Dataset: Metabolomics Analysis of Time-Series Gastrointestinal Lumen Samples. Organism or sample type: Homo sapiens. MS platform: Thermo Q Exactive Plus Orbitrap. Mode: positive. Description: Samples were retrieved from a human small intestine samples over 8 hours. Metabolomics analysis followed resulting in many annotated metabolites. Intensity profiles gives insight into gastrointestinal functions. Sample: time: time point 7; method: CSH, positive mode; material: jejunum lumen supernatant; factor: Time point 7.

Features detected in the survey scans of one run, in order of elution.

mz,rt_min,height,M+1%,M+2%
340.2497,0.64,5.9e5,10,-
135.1021,0.64,5.6e5,-,-
478.2489,0.64,2.5e5,-,-
198.1774,0.64,2.4e5,-,-
327.0094,0.64,1.8e5,-,-
583.2578,0.65,5.7e5,43,-
965.5856,0.65,2.1e5,-,-
382.2601,0.65,2.0e5,-,-
329.0064,0.65,1.9e5,-,-
242.1218,0.65,1.7e5,-,-
374.0644,0.65,1.4e5,-,-
374.2920,0.65,1.0e5,-,-
317.1367,0.66,1.8e5,-,-
208.1164,0.66,1.4e5,-,-
382.2967,0.66,1.0e5,-,-
272.0786,0.66,1.0e5,-,-
410.2917,0.66,5.3e5,-,-
356.2446,0.66,1.5e5,-,-
311.1866,0.67,2.5e5,-,-
392.2799,0.67,2.2e5,36,-
364.2345,0.67,1.4e5,-,-
442.3180,0.68,6.2e5,-,-
508.3651,0.68,4.1e5,-,-
414.2867,0.68,2.5e5,-,-
525.3922,0.68,2.2e5,-,-
358.2967,0.68,1.8e5,-,-
277.2172,0.68,1.8e5,-,-
472.3440,0.68,1.4e5,-,-
335.2206,0.68,1.3e5,-,-
313.2387,0.68,1.2e5,-,-
596.3132,0.68,1.1e5,-,-
460.2712,0.69,2.0e5,25,-
198.1787,0.69,1.7e5,-,-
172.1703,0.70,2.7e5,-,-
343.1329,0.70,1.3e5,-,-
465.3048,0.70,9.5e4,-,-
249.2069,0.70,1.5e5,-,-
362.3279,0.70,1.1e5,-,-
406.2451,0.70,1.1e5,-,-
209.1546,0.71,5.7e5,-,-
214.1095,0.71,2.4e5,-,-
344.2807,0.71,2.3e5,23,-
301.2862,0.71,2.2e5,-,-
256.2282,0.71,1.3e5,-,-
583.2570,0.72,2.2e5,-,-
444.3337,0.72,2.2e5,-,-
230.2486,0.72,2.0e5,-,-
381.2652,0.72,1.8e5,-,-
290.2699,0.72,1.1e5,-,-
421.2576,0.72,1.0e5,-,-
414.3705,0.73,5.5e5,-,-
385.3190,0.73,3.9e5,-,-
856.4573,0.73,2.6e5,-,-
399.3343,0.73,2.3e5,-,-
213.1859,0.73,1.8e5,-,-
242.2853,0.73,1.4e5,-,-
214.1171,0.73,1.0e5,-,-
269.1660,0.73,6.3e5,-,-
337.1062,0.74,1.6e5,-,-
217.1629,0.74,1.4e5,-,-
253.1810,0.74,1.0e5,-,-
219.1752,0.74,1.0e5,-,-
360.1819,0.75,3.4e5,-,-
227.2015,0.75,2.3e5,-,-
149.0603,0.75,2.2e5,-,-
214.2531,0.76,5.7e5,-,-
394.2968,0.76,5.7e5,21,-
353.2701,0.76,5.5e5,-,-
597.3059,0.76,5.3e5,-,-
337.2368,0.76,4.6e5,-,-
272.2594,0.76,3.6e5,-,-
237.1860,0.76,3.4e5,-,-
357.1485,0.76,3.1e5,-,-
352.2861,0.76,2.6e5,-,-
568.3271,0.76,2.3e5,-,-
236.1684,0.76,2.3e5,-,-
330.2652,0.76,1.5e5,-,-
307.2281,0.76,1.5e5,-,-
295.2282,0.76,1.4e5,-,-
228.1970,0.76,1.2e5,-,-
289.2173,0.76,1.1e5,-,-
282.2443,0.76,1.1e5,-,-
386.2913,0.76,1.1e5,-,-
380.2806,0.76,1.1e5,-,-
354.2649,0.76,1.0e5,-,-
293.2116,0.76,9.9e4,-,-
376.3072,0.77,5.1e5,-,-
191.1801,0.77,4.3e5,-,-
298.2753,0.77,2.7e5,-,-
316.2860,0.77,2.7e5,-,-
214.1512,0.77,2.4e5,-,-
280.2646,0.77,2.2e5,-,-
302.1415,0.77,2.1e5,-,-
343.3331,0.77,1.6e5,-,-
186.1860,0.77,1.2e5,-,-
219.1962,0.77,9.9e4,-,-
302.3066,0.77,1.4e5,-,-
198.1783,0.78,1.8e5,-,-
214.0322,0.79,4.2e5,-,-
220.9352,0.79,3.3e5,-,-
